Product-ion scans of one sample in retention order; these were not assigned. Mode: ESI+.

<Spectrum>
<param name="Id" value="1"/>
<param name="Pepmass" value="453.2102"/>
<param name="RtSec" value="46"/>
<Mz>453.211 451.217 450.749 450.251 438.204 375.053 347.036 337.053 332.135 332.068 331.079 304.105 288.978 279.033 272.104 247.028 246.043 237.128 233.092 217.197 177.109 177.000 173.006 171.143 163.087 136.074 112.090 85.029</Mz>
<I>100 25 4 3 5 3 2 2 2 3 3 2 2 2 3 3 2 2 3 3 3 3 3 3 2 3 3 6</I>
</Spectrum>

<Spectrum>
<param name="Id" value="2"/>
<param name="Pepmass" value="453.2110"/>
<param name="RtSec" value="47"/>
<Mz>453.210 451.213 450.241 409.212 404.462 393.205 331.211 308.046 307.133 302.000 291.117 290.233 260.204 253.107 252.939 245.129 217.008 207.064 192.066 191.079 183.080 183.050 173.013 162.052 137.044 98.060 89.062 84.047</Mz>
<I>100 16 7 2 2 7 2 2 3 2 3 3 2 2 2 2 2 3 3 2 3 3 2 2 2 2 4 3</I>
</Spectrum>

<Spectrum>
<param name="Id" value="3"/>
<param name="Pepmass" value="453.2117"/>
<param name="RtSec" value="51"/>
<Mz>453.211 451.215 450.243 408.110 396.303 393.214 327.095 324.180 319.096 316.149 303.116 289.151 288.048 277.093 275.882 273.114 273.096 270.962 258.166 257.983 234.116 212.127 196.106 191.106 169.110 153.039 144.075 133.085</Mz>
<I>100 18 4 3 2 2 2 2 3 2 3 2 2 2 3 3 2 2 2 2 3 2 3 2 2 2 2 2</I>
</Spectrum>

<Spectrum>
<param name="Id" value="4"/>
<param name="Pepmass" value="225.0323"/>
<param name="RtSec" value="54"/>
<Mz>220.020 202.016 197.006 181.041 180.005 178.999 165.054 161.993 161.161 160.991 159.967 158.084 149.014 144.044 131.972 119.960 118.943 115.980 114.975 114.964 113.964 109.098 104.071 98.954 97.971 97.025 90.941 86.061</Mz>
<I>7 100 13 7 10 44 7 13 7 11 12 10 7 10 7 7 7 7 8 8 37 6 9 8 7 6 8 7</I>
</Spectrum>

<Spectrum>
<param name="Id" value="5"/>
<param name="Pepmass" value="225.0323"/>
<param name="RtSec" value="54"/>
<Mz>223.103 220.036 209.126 203.015 202.015 197.007 184.006 180.004 179.004 169.985 164.116 160.992 159.967 151.992 148.989 147.991 141.960 134.957 131.974 124.981 123.056 116.976 116.070 115.979 113.964 102.104 97.029 90.949</Mz>
<I>6 11 5 12 100 21 31 15 13 8 9 24 28 9 11 9 10 8 6 5 8 10 12 8 20 8 9 25</I>
</Spectrum>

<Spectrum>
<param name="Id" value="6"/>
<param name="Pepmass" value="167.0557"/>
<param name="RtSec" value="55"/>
<Mz>167.054 163.029 151.023 150.090 149.059 149.031 144.006 143.018 139.088 138.056 126.971 125.986 123.046 121.084 120.081 107.048 102.970 88.105 84.961 84.084 75.020</Mz>
<I>11 4 6 4 4 5 5 4 4 4 6 5 6 9 100 3 9 4 32 6 5</I>
</Spectrum>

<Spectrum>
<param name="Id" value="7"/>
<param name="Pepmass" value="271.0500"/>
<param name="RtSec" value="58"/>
<Mz>266.045 249.038 243.085 224.140 220.103 219.052 211.147 209.125 202.016 201.044 197.012 183.977 183.118 179.075 179.000 171.076 160.988 148.077 139.086 137.055 131.987 128.958 125.081 120.068 118.944 116.964 110.079 90.947</Mz>
<I>29 24 16 15 14 14 43 15 100 19 63 15 19 19 89 16 42 15 20 33 19 14 18 18 15 15 17 30</I>
</Spectrum>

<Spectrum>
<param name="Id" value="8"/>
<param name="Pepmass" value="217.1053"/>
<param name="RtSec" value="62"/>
<Mz>217.105 198.047 196.002 190.980 174.083 173.071 172.135 150.979 147.008 146.887 144.080 127.034 124.087 120.958 114.981</Mz>
<I>100 4 6 4 4 8 10 4 3 4 3 4 7 6 8</I>
</Spectrum>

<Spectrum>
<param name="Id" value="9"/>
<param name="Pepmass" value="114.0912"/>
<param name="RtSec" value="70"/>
<Mz>114.090 108.953 100.006 96.083 90.947 86.097 80.054 79.053</Mz>
<I>100 7 9 5 10 6 9 4</I>
</Spectrum>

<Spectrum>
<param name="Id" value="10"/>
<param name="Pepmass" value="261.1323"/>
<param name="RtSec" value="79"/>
<Mz>261.130 258.262 244.111 243.129 241.912 232.092 203.054 203.019 198.108 198.019 197.128 195.073 173.927 163.110 149.017 132.102 120.079 86.094 84.045</Mz>
<I>100 3 6 14 5 4 9 4 8 3 24 4 6 9 6 5 6 5 14</I>
</Spectrum>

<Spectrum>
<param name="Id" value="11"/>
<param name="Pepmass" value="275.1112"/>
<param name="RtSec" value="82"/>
<Mz>275.110 251.996 243.089 239.038 231.112 228.984 208.011 192.178 189.990 189.038 186.096 184.987 172.140 172.121 170.974 168.076 166.984 158.053 157.088 156.036 143.034 132.076 129.099 120.078 110.074 86.096 84.044 81.070</Mz>
<I>100 21 9 8 10 28 25 7 10 7 7 10 14 12 9 10 9 13 9 11 10 7 12 12 10 11 16 10</I>
</Spectrum>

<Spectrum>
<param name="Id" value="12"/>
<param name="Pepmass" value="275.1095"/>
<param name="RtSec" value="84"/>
<Mz>275.107 273.220 256.135 252.962 251.991 249.127 246.985 242.152 235.942 233.015 217.110 202.996 197.000 175.114 167.984 166.979 148.968 143.116 142.980 134.956 129.103 124.966 117.060 116.069 112.088 91.055 86.098 82.053</Mz>
<I>100 7 11 8 39 7 7 9 7 8 7 7 10 10 16 25 17 7 8 8 17 10 10 11 10 13 7 8</I>
</Spectrum>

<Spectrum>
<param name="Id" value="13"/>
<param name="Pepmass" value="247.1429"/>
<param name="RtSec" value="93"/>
<Mz>235.960 228.990 223.950 223.812 221.038 211.106 202.077 188.071 161.042 160.057 147.110 146.061 144.082 143.071 127.076 125.048 121.025 118.065 116.055</Mz>
<I>11 14 5 8 12 5 8 100 7 8 8 31 33 18 11 8 8 14 5</I>
</Spectrum>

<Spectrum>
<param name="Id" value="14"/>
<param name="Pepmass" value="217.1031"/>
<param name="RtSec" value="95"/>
<Mz>217.105 212.149 200.133 195.067 183.024 174.023 173.081 172.949 155.060 144.081 119.975 113.960 95.089</Mz>
<I>100 4 12 5 5 6 5 7 6 4 6 6 8</I>
</Spectrum>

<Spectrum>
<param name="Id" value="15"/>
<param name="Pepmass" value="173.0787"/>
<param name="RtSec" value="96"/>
<Mz>173.080 167.947 166.992 162.005 159.986 150.011 149.944 141.029 139.029 138.981 137.057 132.007 131.933 130.968 102.972 84.958 84.081</Mz>
<I>100 14 15 9 25 8 18 17 5 22 12 24 12 16 17 17 29</I>
</Spectrum>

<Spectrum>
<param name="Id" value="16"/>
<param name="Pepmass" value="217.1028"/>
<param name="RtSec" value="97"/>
<Mz>217.104 195.000 194.069 189.089 182.972 181.121 176.989 172.133 159.111 153.088 144.079 143.071 140.988 118.077 86.948</Mz>
<I>100 9 10 7 8 7 10 12 8 4 27 8 10 16 8</I>
</Spectrum>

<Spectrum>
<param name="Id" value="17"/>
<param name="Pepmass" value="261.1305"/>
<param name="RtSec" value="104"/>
<Mz>261.130 253.078 238.937 218.963 215.022 203.002 200.200 197.130 195.085 188.065 173.094 173.055 170.058 159.092 158.968 150.967 149.978 132.900 124.050 120.080 116.999 101.108 84.049</Mz>
<I>100 11 8 9 6 7 10 12 9 6 9 13 9 20 11 8 9 16 9 21 13 17 16</I>
</Spectrum>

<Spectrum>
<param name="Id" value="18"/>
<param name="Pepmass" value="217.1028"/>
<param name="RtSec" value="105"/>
<Mz>217.102 211.014 209.074 200.066 197.923 190.954 188.884 176.984 174.192 173.123 172.135 172.097 165.976 156.070 154.121 153.099 144.075 143.074 130.063 120.081 119.088 117.071 114.061 90.945 84.045</Mz>
<I>100 5 5 13 9 6 5 8 8 9 14 9 13 8 8 14 12 12 5 18 9 11 10 5 5</I>
</Spectrum>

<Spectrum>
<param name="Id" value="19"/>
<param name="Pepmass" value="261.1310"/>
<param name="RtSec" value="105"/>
<Mz>261.130 241.918 238.984 237.990 237.944 194.982 193.014 191.975 175.084 165.035 158.985 150.091 146.054 132.078 130.091 130.066 123.087 120.080 110.948 100.034 84.076 84.045</Mz>
<I>100 4 9 6 5 7 12 13 9 8 11 7 8 10 11 9 9 9 5 11 9 11</I>
</Spectrum>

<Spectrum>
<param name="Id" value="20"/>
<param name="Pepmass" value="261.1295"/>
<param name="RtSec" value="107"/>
<Mz>261.130 259.112 256.955 254.958 244.130 238.894 237.948 236.884 234.106 233.047 212.021 200.047 197.122 189.121 174.102 170.058 169.998 168.984 165.054 162.077 148.986 144.104 123.040 114.090 85.028 84.081</Mz>
<I>100 8 3 7 8 9 10 6 8 7 4 6 7 8 6 9 12 6 10 7 8 5 13 7 7 7</I>
</Spectrum>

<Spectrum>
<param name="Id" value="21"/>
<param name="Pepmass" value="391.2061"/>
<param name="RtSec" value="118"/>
<Mz>371.250 356.195 355.187 347.187 327.167 323.032 311.292 307.164 299.048 277.977 251.076 248.988 242.099 230.142 187.041 179.001 178.030 170.118 167.085 166.052 149.025 140.076 135.014 128.103 127.040 116.069 101.062 81.037</Mz>
<I>14 41 100 39 17 13 17 61 13 17 19 13 15 70 15 14 13 13 14 14 25 18 13 14 14 12 14 12</I>
</Spectrum>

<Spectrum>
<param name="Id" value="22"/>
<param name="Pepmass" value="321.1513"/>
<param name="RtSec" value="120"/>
<Mz>321.153 319.160 319.133 304.147 303.164 303.134 282.899 278.021 277.100 275.088 261.121 254.854 249.119 207.050 181.986 171.137 165.918 161.089 146.094 133.970 95.088 86.030 84.032</Mz>
<I>100 11 9 9 9 23 10 7 7 6 7 6 10 9 10 8 8 12 11 7 12 12 10</I>
</Spectrum>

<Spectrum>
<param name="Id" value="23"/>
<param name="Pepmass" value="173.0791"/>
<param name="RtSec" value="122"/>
<Mz>173.078 167.953 157.074 156.963 155.976 149.959 149.938 144.031 131.930 127.038 122.021 119.025 109.101 102.953</Mz>
<I>100 12 13 13 15 14 22 20 17 15 11 14 20 16</I>
</Spectrum>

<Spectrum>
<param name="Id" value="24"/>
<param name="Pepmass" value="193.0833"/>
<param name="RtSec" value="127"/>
<Mz>193.082 180.914 176.092 175.030 170.937 164.986 150.936 146.026 135.045 133.063 133.024 132.100 87.043 86.093 83.046 81.036</Mz>
<I>100 7 3 9 7 12 7 4 17 6 8 11 5 14 10 7</I>
</Spectrum>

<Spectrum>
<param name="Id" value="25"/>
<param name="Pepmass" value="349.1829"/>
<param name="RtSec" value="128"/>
<Mz>349.181 347.220 334.152 334.128 329.173 324.905 320.126 319.057 302.072 299.084 286.104 285.970 276.053 270.879 255.148 243.958 240.984 219.077 216.059 202.079 158.100 142.063 121.938 120.082 118.986 114.090 110.067 84.079</Mz>
<I>100 9 6 6 9 9 8 9 10 11 7 6 7 6 5 9 7 9 10 9 9 9 6 13 10 8 6 6</I>
</Spectrum>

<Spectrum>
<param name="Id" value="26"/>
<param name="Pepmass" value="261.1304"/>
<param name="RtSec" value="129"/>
<Mz>261.131 254.957 243.133 219.865 217.097 213.121 209.049 205.101 198.001 196.923 144.079 142.062 133.031 132.100 130.106 129.100 98.983 85.048 84.082 81.039</Mz>
<I>100 11 18 12 13 21 16 10 16 14 10 12 19 14 20 13 15 15 6 21</I>
</Spectrum>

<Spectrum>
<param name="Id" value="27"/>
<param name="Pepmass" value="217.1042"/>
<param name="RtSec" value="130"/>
<Mz>217.106 209.021 204.939 193.986 183.016 181.120 176.026 168.068 154.991 147.906 133.933 128.948 100.072</Mz>
<I>100 10 10 12 5 9 11 8 8 6 9 8 11</I>
</Spectrum>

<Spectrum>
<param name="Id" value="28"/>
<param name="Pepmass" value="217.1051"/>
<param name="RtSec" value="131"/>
<Mz>217.102 206.982 200.129 200.033 199.069 194.944 194.141 176.984 170.963 170.911 170.079 155.975 154.040 152.953 151.003 144.076 135.924 127.041 111.964 99.042 98.973</Mz>
<I>100 7 9 5 8 7 3 10 8 7 10 7 9 6 7 5 8 5 4 7 9</I>
</Spectrum>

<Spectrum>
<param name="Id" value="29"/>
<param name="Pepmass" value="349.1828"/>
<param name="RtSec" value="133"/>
<Mz>349.183 333.157 332.117 330.164 324.784 276.128 271.319 265.015 249.044 227.197 220.157 216.131 196.957 183.104 171.144 166.122 163.081 158.940 158.098 156.106 147.116 145.015 144.071 137.078 136.083 132.066 130.059 119.006</Mz>
<I>100 7 7 7 6 8 9 10 7 7 7 7 8 7 18 7 9 8 7 7 8 6 8 7 8 8 8 8</I>
</Spectrum>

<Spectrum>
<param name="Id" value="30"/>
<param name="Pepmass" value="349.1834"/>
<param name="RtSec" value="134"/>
<Mz>349.182 347.132 331.112 322.043 255.089 232.067 225.042 200.141 186.113 186.089 185.138 181.081 174.976 167.073 162.999 146.063 142.986 140.074 136.070 126.093 122.067 121.104 120.079 116.072 115.039 110.974 100.941 86.096</Mz>
<I>100 8 6 5 5 5 7 5 5 7 6 5 6 5 4 5 5 5 8 11 5 5 12 6 4 5 4 4</I>
</Spectrum>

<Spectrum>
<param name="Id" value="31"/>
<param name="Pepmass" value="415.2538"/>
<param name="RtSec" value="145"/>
<Mz>415.251 372.237 231.166 221.141 216.124 215.140 178.121 177.111 158.099 134.089 133.086 131.071 123.045 91.071 89.060 87.045 86.097</Mz>
<I>19 3 3 6 3 4 4 31 4 10 77 5 4 4 100 4 12</I>
</Spectrum>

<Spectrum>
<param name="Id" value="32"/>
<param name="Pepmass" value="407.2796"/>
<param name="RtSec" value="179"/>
<Mz>391.223 389.268 371.256 369.240 353.250 344.266 335.241 213.167 211.146 209.122 199.140 197.128 169.097 165.114 159.116 157.099 149.133 149.097 149.004 147.116 145.103 133.101 129.066 124.078 121.098 121.068 120.080 109.101</Mz>
<I>31 59 93 35 100 84 41 41 37 39 39 47 31 31 35 35 43 37 35 54 63 34 39 33 36 30 48 74</I>
</Spectrum>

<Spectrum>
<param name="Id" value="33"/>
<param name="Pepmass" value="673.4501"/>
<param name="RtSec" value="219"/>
<Mz>666.740 572.341 539.289 467.738 359.305 358.283 357.279 355.259 344.134 343.156 322.265 288.261 275.199 261.178 243.213 229.196 221.153 215.180 174.064 167.107 166.085 161.134 147.113 145.105 141.068 133.106 121.099 95.087</Mz>
<I>6 8 7 6 6 14 100 11 7 6 7 8 6 8 9 6 12 9 6 11 11 7 9 12 7 10 7 8</I>
</Spectrum>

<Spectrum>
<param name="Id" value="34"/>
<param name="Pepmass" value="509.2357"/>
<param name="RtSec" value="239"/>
<Mz>509.238 461.146 460.158 451.233 449.219 394.126 337.272 334.998 329.171 285.246 278.992 247.177 241.074 233.075 193.133 165.995 162.092 157.015 144.081 133.083 131.082 127.078 122.102 121.101 101.058 98.981 93.070 83.049</Mz>
<I>100 3 6 4 10 4 6 4 6 4 5 4 4 4 5 3 3 4 4 4 4 3 5 5 4 6 8 4</I>
</Spectrum>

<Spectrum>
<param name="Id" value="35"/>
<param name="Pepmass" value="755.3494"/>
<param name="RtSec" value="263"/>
<Mz>755.345 753.489 753.362 751.357 695.334 693.334 635.302 633.321 574.309 573.300 515.268 513.282 455.232 453.261 415.278 395.222 253.199 184.114 183.114 171.115 169.098 157.099 145.099 143.084 135.115 119.085 93.071 91.055</Mz>
<I>100 17 65 7 10 8 9 6 9 15 11 14 10 15 13 9 15 6 10 7 6 11 6 8 6 8 7 6</I>
</Spectrum>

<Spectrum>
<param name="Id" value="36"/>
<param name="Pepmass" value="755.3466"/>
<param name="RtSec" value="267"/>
<Mz>755.347 753.499 753.363 695.323 635.297 575.277 515.260 455.242 395.223 271.204 254.195 253.196 211.145 183.116 171.113 167.086 155.086 147.118 145.101 143.084 133.100 129.069 121.104 119.088 95.087 93.068 91.054</Mz>
<I>93 100 16 6 6 7 7 3 5 5 4 16 4 5 3 4 3 4 4 3 6 5 6 5 4 3 4</I>
</Spectrum>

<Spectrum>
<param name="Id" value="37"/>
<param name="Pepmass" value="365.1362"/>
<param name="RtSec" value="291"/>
<Mz>365.134 347.274 331.116 320.215 318.245 305.254 281.116 206.111 195.085 173.099 154.124 138.086 135.108 119.078 107.086 105.000 81.071 79.052</Mz>
<I>100 4 5 6 7 5 4 4 7 5 15 5 4 8 5 5 4 5</I>
</Spectrum>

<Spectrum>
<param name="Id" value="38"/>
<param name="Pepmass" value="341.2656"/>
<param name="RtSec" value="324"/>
<Mz>341.265 339.243 324.281 324.198 299.282 298.273 281.242 280.260 279.243 279.209 262.255 261.228 250.253 242.887 240.227 199.120 160.109 137.132 123.114 116.067 114.095 105.049 95.084 90.051 88.073 86.062 82.067 81.069</Mz>
<I>100 1 2 1 2 6 1 6 2 2 1 2 1 1 1 1 1 1 2 1 2 1 2 2 2 1 1 1</I>
</Spectrum>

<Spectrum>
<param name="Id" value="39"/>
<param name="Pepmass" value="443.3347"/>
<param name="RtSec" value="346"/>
<Mz>443.335 441.370 423.357 248.213 221.193 207.175 203.181 201.165 189.163 177.161 175.149 171.114 165.093 163.147 161.132 159.118 133.100 131.085 125.096 123.116 121.102 119.085 111.082 109.101 107.085 105.071 95.085 81.072</Mz>
<I>100 12 7 5 7 6 7 7 7 7 9 5 8 9 10 5 8 12 5 7 11 6 6 5 8 8 11 12</I>
</Spectrum>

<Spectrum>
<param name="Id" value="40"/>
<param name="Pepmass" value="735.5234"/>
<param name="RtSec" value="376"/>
<Mz>735.523 733.573 733.474 732.579 675.466 495.340 283.263 133.084 89.059</Mz>
<I>100 1 12 1 1 1 5 1 1</I>
</Spectrum>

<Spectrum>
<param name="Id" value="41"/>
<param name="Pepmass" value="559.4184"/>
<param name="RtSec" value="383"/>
<Mz>559.419 557.367 499.365 319.139 283.262</Mz>
<I>100 11 1 1 1</I>
</Spectrum>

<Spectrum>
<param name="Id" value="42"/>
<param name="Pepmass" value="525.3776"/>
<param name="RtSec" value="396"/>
<Mz>525.377 523.462 523.362 523.322 329.303 328.204 289.285 287.273 285.269 280.131 269.246 205.196 193.048 189.046 179.106 163.139 157.065 133.082 127.110 123.119 117.069 97.102 97.066 95.057 93.069 89.057 86.060 85.099</Mz>
<I>100 1 9 10 2 2 3 3 1 2 2 2 1 1 1 2 2 2 2 2 2 3 2 2 2 2 1 2</I>
</Spectrum>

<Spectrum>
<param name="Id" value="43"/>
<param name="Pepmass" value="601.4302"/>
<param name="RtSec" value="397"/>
<Mz>601.429 598.899 583.420 413.300 357.411 315.135 311.294 297.279 251.189 245.781 221.155 213.101 203.143 197.111 167.089 149.023 143.109 133.090 131.094 125.096 121.100 119.085 109.098 107.085 98.984 95.088 87.045 84.087</Mz>
<I>100 1 2 1 1 1 1 1 1 1 1 1 1 1 1 1 1 1 1 1 1 3 1 1 2 1 2 1</I>
</Spectrum>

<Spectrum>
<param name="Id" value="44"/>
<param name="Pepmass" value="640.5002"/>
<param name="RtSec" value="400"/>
<Mz>640.498 638.396 637.389 624.485 623.477 577.375 517.346 457.328 311.290 298.281 297.280 177.111 133.086 111.118 101.061 95.086 89.059 83.086 81.069</Mz>
<I>8 22 33 4 8 8 3 7 6 19 100 7 14 4 5 4 8 3 4</I>
</Spectrum>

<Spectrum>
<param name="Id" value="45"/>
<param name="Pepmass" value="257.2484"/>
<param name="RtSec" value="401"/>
<Mz>257.246 240.237 239.145 237.221 233.213 215.203 212.949 211.783 174.128 143.147 125.093 121.101 112.043 111.080 109.102 107.089 103.076 97.105 95.084 89.058 83.051 81.070 77.043</Mz>
<I>100 7 8 6 5 7 5 6 6 10 7 8 8 7 7 8 13 5 17 6 4 8 14</I>
</Spectrum>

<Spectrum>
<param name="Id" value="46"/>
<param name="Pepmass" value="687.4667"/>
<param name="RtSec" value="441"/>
<Mz>687.466 685.580 685.507 684.566 684.501 642.474 641.445 571.433 511.412 491.418 403.198 385.387 371.368 312.300 311.297 297.324 227.100 221.138 198.996 195.143 135.118 133.088 129.070 123.116 121.103 117.088 99.121 89.061</Mz>
<I>100 1 2 1 1 1 1 2 1 1 2 1 1 4 3 1 1 1 1 1 2 2 1 1 1 1 1 1</I>
</Spectrum>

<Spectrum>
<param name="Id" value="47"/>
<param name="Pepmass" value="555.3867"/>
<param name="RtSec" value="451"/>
<Mz>555.388 535.452 509.395 378.359 377.342 313.306 271.117 179.160 169.192 149.131 89.059</Mz>
<I>100 1 1 1 1 1 1 1 1 1 2</I>
</Spectrum>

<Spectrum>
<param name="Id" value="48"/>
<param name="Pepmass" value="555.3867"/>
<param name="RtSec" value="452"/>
<Mz>555.386 535.446 509.384 317.332 311.293 239.147 163.147 133.086 109.101 97.104 96.087 83.086</Mz>
<I>100 1 1 1 1 1 1 1 1 1 1 1</I>
</Spectrum>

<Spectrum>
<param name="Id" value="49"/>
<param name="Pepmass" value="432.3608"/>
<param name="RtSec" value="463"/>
<Mz>432.362 414.351 203.106 192.109 191.106 190.095 189.129 189.091 177.091 176.084 175.078 173.097 167.069 165.087 164.084 152.083 151.075 145.106 137.060 136.091 135.081 122.073 121.066 119.084 115.051 95.084 93.070</Mz>
<I>29 5 5 11 100 6 3 18 4 7 4 4 3 8 26 12 20 4 3 3 12 3 7 4 3 4 3</I>
</Spectrum>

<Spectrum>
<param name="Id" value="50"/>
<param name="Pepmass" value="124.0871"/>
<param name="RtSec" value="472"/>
<Mz>124.087 123.079</Mz>
<I>100 11</I>
</Spectrum>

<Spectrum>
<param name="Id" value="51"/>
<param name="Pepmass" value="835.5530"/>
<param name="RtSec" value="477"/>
<Mz>835.551 833.574 831.574 776.532 775.537 716.521 715.517 662.907 656.501 655.484 653.509 596.476 595.469 500.318 405.323 399.354 397.349 383.334 339.324 311.299 227.197 193.197 173.135 167.137 149.093 117.088 98.985 81.072</Mz>
<I>100 37 8 7 32 11 23 7 15 22 8 8 22 8 18 9 29 9 13 20 8 7 8 8 9 10 20 13</I>
</Spectrum>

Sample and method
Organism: Homo sapiens
Acquired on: maXis
Preparation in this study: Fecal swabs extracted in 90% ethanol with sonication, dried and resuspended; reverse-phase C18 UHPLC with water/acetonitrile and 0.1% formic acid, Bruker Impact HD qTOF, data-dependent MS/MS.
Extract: 90% ethanol
Material: feces (swab extract)
Data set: AMG 500 09202016
Repository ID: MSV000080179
